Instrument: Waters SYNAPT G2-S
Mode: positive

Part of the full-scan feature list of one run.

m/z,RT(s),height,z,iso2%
117.070,368,1.4e3,-,-
118.066,368,1.3e3,-,-
219.138,368,1.2e3,-,-
165.070,368,1.1e3,-,-
243.137,368,1.1e3,-,-
225.163,368,1.1e3,-,-
187.112,368,8.9e2,-,-
159.080,368,8.0e2,-,-
135.081,368,7.8e2,-,-
173.096,368,7.4e2,-,-
121.065,368,7.2e2,-,-
161.060,368,4.7e2,-,-
187.148,372,1.6e3,-,-
233.153,372,1.4e3,-,-
305.186,372,7.9e2,-,-
215.143,372,7.9e2,-,-
309.131,372,7.4e2,-,-
239.090,372,5.2e2,-,-
221.153,375,1.7e3,-,-
399.201,375,1.5e3,-,-
219.102,375,9.8e2,-,-
281.137,375,7.6e2,-,-
435.167,375,5.8e2,-,-
232.997,380,1.5e3,-,-
189.091,380,1.4e3,-,-
281.173,380,1.4e3,-,-
203.143,380,1.3e3,-,-
109.102,380,1.2e3,-,-
171.117,380,1.2e3,-,-
217.122,380,1.1e3,-,-
189.127,380,1.0e3,-,-
177.127,380,8.7e2,-,-
195.138,380,7.5e2,-,-
456.190,380,6.9e2,-,-
256.214,380,6.8e2,-,-
303.160,380,6.5e2,-,-
235.131,384,1.7e3,-,-
349.198,384,1.1e3,-,-
297.181,388,1.6e3,-,-
378.227,388,1.6e3,-,-
237.148,388,1.6e3,-,-
299.125,388,1.6e3,-,-
137.060,388,1.5e3,-,-
123.118,388,1.4e3,-,-
147.080,388,1.2e3,-,-
427.195,388,9.4e2,-,-
273.185,388,8.7e2,-,-
314.177,388,6.4e2,-,-
454.177,388,6.4e2,-,-
282.221,388,4.8e2,-,-
159.030,388,4.8e2,-,-
172.976,392,1.8e3,-,-
180.102,392,1.3e3,-,-
201.164,392,1.1e3,-,-
293.172,392,1.0e3,-,-
129.070,392,8.3e2,-,-
305.173,392,8.2e2,-,-
163.076,397,1.8e3,-,-
483.217,397,1.8e3,-,-
437.178,397,1.7e3,-,-
135.117,397,1.6e3,-,-
297.221,397,1.5e3,-,-
553.261,397,1.3e3,-,-
511.249,397,1.3e3,-,-
277.216,397,1.3e3,-,-
249.147,397,1.2e3,-,-
177.091,397,1.0e3,-,-
249.185,397,8.9e2,-,-
531.219,397,6.1e2,-,-
203.179,400,1.1e3,-,-
275.162,400,7.2e2,-,-
429.208,400,7.2e2,-,-
217.159,400,5.3e2,-,-
319.242,404,1.5e3,-,-
235.169,404,1.1e3,-,-
391.283,404,9.9e2,-,-
535.248,404,9.2e2,-,-
241.195,404,6.9e2,-,-
261.184,404,6.1e2,-,-
353.194,409,1.6e3,-,-
307.190,409,9.9e2,-,-
465.209,409,8.8e2,-,-
203.106,409,5.9e2,-,-
227.179,409,5.8e2,-,-
337.199,409,4.8e2,-,-
354.134,412,1.8e3,-,-
189.163,412,1.6e3,-,-
179.143,412,1.5e3,-,-
207.174,412,1.2e3,-,-
323.183,412,1.1e3,-,-
193.122,412,9.6e2,-,-
175.149,412,9.3e2,-,-
509.232,412,8.8e2,-,-
171.117,412,8.6e2,-,-
501.210,412,8.6e2,-,-
309.204,412,7.9e2,-,-
393.226,412,6.6e2,-,-
281.173,412,6.3e2,-,-
301.162,412,6.2e2,-,-
575.356,412,3.9e2,-,-
